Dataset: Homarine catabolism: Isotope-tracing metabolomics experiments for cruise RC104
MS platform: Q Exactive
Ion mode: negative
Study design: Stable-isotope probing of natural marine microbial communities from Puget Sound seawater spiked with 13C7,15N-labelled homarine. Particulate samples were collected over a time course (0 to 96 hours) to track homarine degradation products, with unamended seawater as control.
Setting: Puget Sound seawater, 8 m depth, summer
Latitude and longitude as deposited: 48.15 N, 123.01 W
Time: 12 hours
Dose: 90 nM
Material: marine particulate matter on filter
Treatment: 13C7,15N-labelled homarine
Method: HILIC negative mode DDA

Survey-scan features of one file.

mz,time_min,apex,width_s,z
142.0399,17.51,1.6e4,17,-
166.9514,17.53,1.5e4,6,-
212.8765,17.53,1.2e4,17,-
61.0166,17.55,6.5e4,17,-
61.0362,17.55,3.2e4,19,-
84.0271,17.55,1.9e4,13,-
267.9023,17.55,1.3e4,14,-
228.9332,17.57,1.5e4,21,-
193.0723,17.57,1.3e4,18,-
93.0081,17.59,7.4e4,10,-
65.9972,17.59,5.8e4,9,-
175.0616,17.59,5.7e4,14,-
113.0344,17.59,5.5e4,12,-
119.0238,17.59,5.2e4,10,-
90.0084,17.59,5.0e4,13,-
96.0078,17.59,4.7e4,10,-
110.0428,17.59,4.4e4,8,-
94.0033,17.59,4.2e4,14,-
150.0298,17.59,4.0e4,14,-
138.0297,17.59,3.8e4,13,-
172.0620,17.59,3.8e4,7,-
140.0454,17.59,3.7e4,12,-
94.0285,17.59,3.3e4,13,-
201.0773,17.59,3.2e4,9,-
132.0191,17.59,2.8e4,8,-
76.9867,17.59,2.7e4,16,-
69.0081,17.59,2.6e4,17,-
107.0367,17.59,2.4e4,17,-
198.0779,17.59,2.4e4,18,-
205.0726,17.59,2.3e4,8,-
161.0822,17.59,2.2e4,19,-
67.0288,17.59,2.0e4,23,-
151.0614,17.59,1.7e4,14,-
154.0611,17.59,1.7e4,34,-
94.0397,17.59,1.6e4,26,-
84.0441,17.59,1.6e4,49,-
133.0589,17.59,1.6e4,13,-
117.0445,17.59,1.5e4,9,-
212.1229,17.59,1.5e4,58,-
118.0034,17.59,1.5e4,70,-
126.0297,17.59,1.5e4,14,-
165.0184,17.59,1.3e4,53,-
232.9238,17.59,1.2e4,13,-
121.0282,17.62,2.8e4,16,-
235.1209,17.62,1.7e4,82,-
215.0821,17.62,1.5e4,30,-
296.8974,17.62,1.5e4,30,-
340.9160,17.62,1.4e4,46,-
122.9664,17.62,1.2e4,18,-
276.9419,17.62,1.1e4,12,-
212.0172,17.64,3.4e4,30,-
245.9134,17.64,2.2e4,48,-
221.1540,17.64,1.3e4,6,-
211.0665,17.64,1.2e4,14,-
150.9583,17.66,4.7e4,26,-
228.0695,17.66,2.1e4,116,-
242.4230,17.66,1.3e4,6,-
94.9629,17.68,5.1e4,76,-
316.9011,17.68,1.7e4,33,-
125.0708,17.68,1.3e4,19,-
63.9912,17.68,1.3e4,21,-
220.9158,17.68,1.2e4,36,-
61.1150,17.70,7.6e4,7,-
92.9743,17.70,1.5e4,41,-
184.0066,17.70,1.4e4,29,-
290.9551,17.70,1.2e4,14,-
273.9250,17.70,1.1e4,23,-
158.9553,17.72,1.6e4,60,-
61.0015,17.72,1.6e4,25,-
322.9182,17.72,1.2e4,10,-
302.9212,17.72,1.1e4,26,-
191.9748,17.74,6.8e4,504,-
264.9428,17.76,2.3e4,53,-
138.9132,17.76,1.6e4,13,-
204.0882,17.76,1.3e4,8,-
61.0364,17.79,2.2e4,20,-
261.9130,17.79,1.8e4,30,-
233.9338,17.79,1.4e4,23,-
206.1623,17.79,1.2e4,14,-
141.0003,17.81,6.7e4,22,-
211.2785,17.81,3.4e4,7,-
253.9022,17.81,1.6e4,22,-
252.9139,17.81,1.3e4,14,-
61.0360,17.83,4.2e4,30,-
92.9661,17.85,1.8e4,29,-
212.2364,17.88,3.3e4,8,-
194.9693,17.88,1.7e4,132,-
61.1150,17.89,7.6e4,12,-
212.8741,17.89,4.5e4,13,-
211.2793,17.89,4.5e4,9,-
265.9100,17.89,1.3e4,10,-
158.0462,17.89,1.1e4,14,-
61.0174,17.92,5.1e4,9,-
121.0282,17.92,3.3e4,19,-
271.9004,17.92,2.0e4,69,-
193.0724,17.92,1.4e4,34,-
85.0394,17.92,1.2e4,17,-
221.1540,17.94,1.2e4,17,-
231.9676,17.94,1.1e4,13,-
251.9208,17.96,1.7e4,15,-
115.0137,17.96,1.6e4,22,-
296.8975,17.96,1.6e4,23,-
128.0341,17.96,1.5e4,83,-
272.8994,17.96,1.5e4,9,-
262.4134,17.96,1.4e4,12,-
149.0540,17.96,1.4e4,10,-
220.9440,17.96,1.4e4,60,-
200.9531,17.96,1.3e4,14,-
314.8810,17.96,1.3e4,40,-
61.0010,17.98,5.7e4,9,-
76.0027,17.98,2.0e4,14,-
264.4120,17.98,1.7e4,57,-
298.9031,18.00,1.5e4,68,-
129.0294,18.00,1.4e4,17,-
61.0026,18.00,1.2e4,11,-
141.0659,18.00,1.2e4,14,-
76.9867,18.03,2.3e4,24,-
160.0619,18.03,1.8e4,45,-
230.9542,18.03,1.5e4,22,-
156.0405,18.03,1.2e4,8,-
254.9127,18.05,1.8e4,27,-
262.9014,18.05,1.7e4,17,-
284.2674,18.05,1.5e4,63,-
92.9586,18.05,1.2e4,15,-
102.0183,18.05,1.2e4,8,-
212.1327,18.07,2.7e4,20,-
264.9104,18.07,1.8e4,22,-
61.1149,18.09,5.6e4,6,-
116.0340,18.09,1.7e4,38,-
147.0302,18.09,1.7e4,19,-
61.0256,18.09,1.5e4,6,-
155.0451,18.09,1.3e4,25,-
220.9158,18.09,1.2e4,13,-
122.9664,18.09,1.2e4,41,-
250.9219,18.11,2.3e4,19,-
200.0934,18.11,1.4e4,79,-
205.0726,18.11,1.3e4,33,-
199.1696,18.13,1.7e4,138,-
212.0265,18.13,1.6e4,16,-
174.0775,18.13,1.6e4,32,-
150.9584,18.15,4.2e4,48,-
214.9331,18.15,3.2e4,102,-
171.1381,18.15,2.0e4,20,-
157.0108,18.15,1.7e4,11,-
61.0009,18.17,6.7e4,9,-
61.0167,18.20,7.0e4,12,-
149.0458,18.20,5.3e4,43,-
96.0554,18.20,4.3e4,45,-
133.0396,18.20,3.6e4,36,-
104.0241,18.20,2.6e4,8,-
184.0621,18.20,2.4e4,9,-
151.0614,18.20,1.9e4,29,-
94.9125,18.20,1.9e4,26,-
61.0142,18.20,1.9e4,9,-
146.0542,18.20,1.8e4,19,-
156.0557,18.20,1.7e4,47,-
200.0570,18.20,1.6e4,20,-
255.9228,18.20,1.2e4,24,-
65.9972,18.22,4.8e4,7,-
66.0085,18.22,4.4e4,17,-
121.0281,18.22,2.5e4,9,-
94.0397,18.22,1.9e4,9,-
87.0186,18.22,1.9e4,19,-
232.9238,18.22,1.6e4,18,-
280.9053,18.22,1.5e4,50,-
117.0445,18.22,1.4e4,20,-
116.0785,18.24,1.2e4,14,-
212.2364,18.26,3.0e4,29,-
244.9250,18.26,1.3e4,43,-
348.8805,18.26,1.2e4,12,-
211.0665,18.28,1.7e4,15,-
249.9658,18.28,1.4e4,15,-
318.8861,18.28,1.2e4,27,-
306.8997,18.28,1.2e4,13,-
248.9650,18.30,2.7e4,18,-
134.9850,18.30,1.6e4,52,-
141.0294,18.30,1.2e4,40,-
119.0238,18.32,4.6e4,19,-
198.0779,18.32,3.3e4,34,-
185.0825,18.32,1.9e4,39,-
162.0775,18.32,1.9e4,35,-
71.0126,18.32,1.1e4,10,-
133.0508,18.35,7.1e4,44,-
262.9014,18.35,2.3e4,5,-
135.0665,18.35,2.0e4,28,-
76.9867,18.35,1.7e4,27,-
157.0107,18.35,1.3e4,9,-
132.0192,18.35,1.3e4,36,-
220.9159,18.35,1.2e4,12,-
152.0455,18.37,3.6e4,26,-
265.9097,18.37,1.6e4,9,-
176.0457,18.37,1.2e4,29,-
61.1150,18.39,7.8e4,5,-
211.2784,18.39,4.1e4,21,-
200.9530,18.39,1.6e4,21,-
237.1239,18.41,1.5e4,18,-
211.9116,18.43,3.3e4,12,-
164.0819,18.43,2.1e4,42,-
348.8805,18.43,1.3e4,20,-
275.9076,18.43,1.2e4,13,-
61.1151,18.46,7.2e4,6,-
157.0510,18.46,5.8e4,19,-
186.0776,18.46,5.0e4,6,-
161.0459,18.46,3.9e4,10,-
134.0712,18.46,3.6e4,15,-
151.0615,18.46,2.6e4,11,-
147.0301,18.46,2.2e4,38,-
264.4121,18.46,2.1e4,16,-
154.0611,18.46,2.0e4,19,-
117.0446,18.46,2.0e4,10,-
191.0932,18.46,1.7e4,90,-
228.9331,18.46,1.2e4,10,-
256.9463,18.48,4.8e4,446,-
166.0612,18.48,2.5e4,25,-
117.0908,18.48,1.8e4,17,-
220.9440,18.48,1.6e4,17,-
193.0725,18.48,1.5e4,28,-
184.0066,18.48,1.2e4,23,-
272.4010,18.48,1.2e4,9,-
199.9375,18.48,1.2e4,29,-
153.0295,18.48,1.2e4,14,-
121.0282,18.50,2.6e4,5,-
261.9129,18.50,1.9e4,40,-
143.0702,18.50,1.2e4,8,-
250.9627,18.52,1.5e4,43,-
241.9228,18.54,2.3e4,9,-
266.9199,18.54,1.6e4,22,-
274.9217,18.54,1.4e4,45,-
229.9151,18.54,1.4e4,11,-
355.8701,18.54,1.4e4,8,-
71.0125,18.54,1.3e4,8,-
205.0727,18.54,1.2e4,10,-
212.1228,18.58,1.7e4,30,-
61.0039,18.58,1.6e4,28,-
145.0972,18.58,1.2e4,15,-
274.9445,18.62,1.9e4,37,-
61.1148,18.65,8.6e4,12,-
116.0340,18.65,1.3e4,20,-
61.0262,18.65,1.1e4,18,-
212.0177,18.66,3.5e4,12,-
298.9032,18.66,1.4e4,22,-
293.1758,18.66,1.3e4,37,-
211.2791,18.69,4.9e4,14,-
94.9125,18.69,1.2e4,9,-
208.9491,18.71,4.0e4,25,-
254.9125,18.71,1.7e4,15,-
273.9249,18.71,1.4e4,15,-
256.8903,18.71,1.2e4,18,-
141.0003,18.72,7.4e4,75,-
230.9542,18.72,1.7e4,22,-
126.0298,18.72,1.2e4,13,-
90.0084,18.74,4.3e4,17,-
212.1310,18.74,3.4e4,72,-
133.0315,18.74,3.4e4,13,-
114.9851,18.74,1.7e4,29,-
118.0034,18.77,1.8e4,27,-
184.0621,18.77,1.7e4,16,-
296.8974,18.77,1.7e4,28,-
200.0569,18.77,1.5e4,10,-
61.0017,18.77,1.5e4,15,-
265.9097,18.77,1.4e4,12,-
253.9022,18.77,1.3e4,29,-
96.9835,18.77,1.2e4,10,-
115.0137,18.77,1.2e4,31,-
192.9757,18.77,1.1e4,13,-
304.8862,18.79,1.7e4,33,-
356.8938,18.79,1.7e4,39,-
232.9237,18.79,1.5e4,23,-
211.0665,18.79,1.3e4,23,-
99.9245,18.79,1.2e4,18,-
211.9118,18.81,5.1e4,9,-
262.9013,18.81,1.5e4,41,-
176.0821,18.81,1.4e4,17,-
231.9675,18.81,1.1e4,32,-
215.0821,18.84,1.9e4,122,-
92.9743,18.84,1.5e4,21,-
272.4010,18.84,1.3e4,12,-
121.0282,18.86,2.8e4,13,-
280.9053,18.86,1.9e4,25,-
195.9468,18.86,1.5e4,16,-
233.9338,18.86,1.3e4,22,-
242.9216,18.86,1.2e4,10,-
205.0727,18.86,1.2e4,12,-
199.9376,18.88,1.2e4,14,-
131.0351,18.90,7.9e4,10,-
212.8745,18.90,5.2e4,10,-
211.2785,18.90,5.1e4,10,-
322.9182,18.90,1.3e4,32,-
121.0282,18.92,2.4e4,5,-
207.9486,18.92,1.2e4,10,-
208.9492,18.94,4.0e4,60,-
203.9283,18.94,2.1e4,29,-
194.9693,18.94,1.5e4,27,-
275.4093,18.94,1.2e4,9,-
212.0187,18.96,2.3e4,18,-
261.9129,18.96,2.3e4,9,-
61.0255,18.96,2.0e4,45,-
290.9222,18.96,1.5e4,62,-
296.8975,18.96,1.4e4,21,-
135.0347,18.96,1.3e4,28,-
107.0367,18.99,1.9e4,8,-
198.9554,19.01,3.8e4,336,-
146.0349,19.01,3.6e4,8,-
142.0400,19.01,2.1e4,10,-
138.9132,19.01,1.4e4,8,-
97.0030,19.01,1.3e4,26,-
115.0289,19.01,1.3e4,21,-
262.4133,19.03,1.6e4,27,-
66.0085,19.05,5.7e4,7,-
144.9744,19.05,2.9e4,226,-
256.9223,19.05,1.5e4,9,-
160.9533,19.05,1.5e4,25,-
122.0711,19.05,1.2e4,14,-
220.9160,19.08,1.5e4,17,-
318.8861,19.08,1.5e4,21,-
61.0167,19.10,7.2e4,9,-
253.9020,19.10,1.2e4,11,-
356.8692,19.10,1.1e4,10,-
215.9930,19.14,2.1e4,66,-
136.9783,19.14,1.9e4,33,-
117.0908,19.14,1.3e4,12,-
122.9663,19.14,1.1e4,13,-
270.0655,19.16,1.9e4,37,-
171.1382,19.16,1.9e4,32,-
212.1313,19.18,3.5e4,76,-
235.1209,19.18,1.5e4,51,-
282.8976,19.18,1.2e4,16,-
428.8481,19.20,1.7e4,11,-
61.0360,19.24,3.9e4,15,-
212.2366,19.24,3.5e4,8,-
121.0282,19.24,2.7e4,8,-
107.0367,19.24,2.1e4,9,-
355.8700,19.24,1.5e4,9,-
154.0611,19.24,1.5e4,31,-
180.0769,19.24,1.2e4,18,-
348.8803,19.24,1.1e4,10,-
143.9144,19.24,1.1e4,13,-
61.9980,19.26,2.9e4,75,-
157.0105,19.26,1.5e4,18,-
85.0030,19.29,1.3e4,21,-
92.9743,19.31,1.4e4,34,-
159.0302,19.31,1.3e4,11,-
121.0282,19.33,2.8e4,6,-
158.0350,19.35,1.7e4,5,-
232.9238,19.35,1.3e4,37,-
322.9182,19.35,1.2e4,9,-
96.9835,19.35,1.2e4,35,-
116.9583,19.37,1.8e4,33,-
199.0729,19.37,1.2e4,5,-
183.0668,19.39,2.2e4,13,-
115.0136,19.39,2.0e4,21,-
141.0294,19.39,1.5e4,27,-
79.0288,19.39,1.4e4,13,-
261.9129,19.41,2.3e4,26,-
123.7260,19.41,1.2e4,36,-
300.9237,19.44,1.9e4,46,-
61.1150,19.46,6.7e4,12,-
211.2789,19.46,3.8e4,27,-
85.0394,19.46,1.9e4,33,-
158.9553,19.46,1.7e4,63,-
316.9011,19.48,1.6e4,29,-
117.0909,19.50,1.3e4,27,-
212.9273,19.50,1.3e4,26,-
293.1757,19.52,1.5e4,20,-
61.0166,19.54,6.4e4,17,-
264.9104,19.54,1.7e4,36,-
230.9543,19.54,1.1e4,17,-
61.0162,19.56,6.7e4,4,-
173.1035,19.56,2.8e4,32,-
251.9205,19.56,1.4e4,14,-
122.0711,19.56,1.1e4,10,-
104.0241,19.58,3.0e4,29,-
93.0164,19.58,2.6e4,12,-
79.0288,19.58,2.3e4,6,-
76.9867,19.61,3.4e4,17,-
160.0619,19.61,2.4e4,14,-
225.0886,19.61,1.3e4,21,-
160.0506,19.63,4.1e4,27,-
107.0367,19.63,2.2e4,20,-
228.0884,19.63,2.1e4,26,-
159.0302,19.63,1.9e4,6,-
210.0777,19.63,1.8e4,31,-
205.0726,19.63,1.7e4,13,-
157.0106,19.63,1.5e4,19,-
168.0768,19.63,1.3e4,22,-
200.0570,19.63,1.2e4,13,-
289.9585,19.63,1.1e4,13,-
84.0441,19.65,1.7e4,10,-
96.0441,19.65,1.3e4,24,-
296.8974,19.65,1.2e4,29,-
212.3621,19.65,1.2e4,14,-
326.8747,19.65,1.2e4,10,-
242.9215,19.65,1.1e4,26,-
61.1150,19.67,8.4e4,24,-
61.0360,19.67,3.4e4,33,-
76.0027,19.67,3.2e4,20,-
129.0294,19.67,1.8e4,19,-
199.1696,19.67,1.7e4,38,-
61.0033,19.67,1.6e4,62,-
222.9143,19.67,1.4e4,9,-
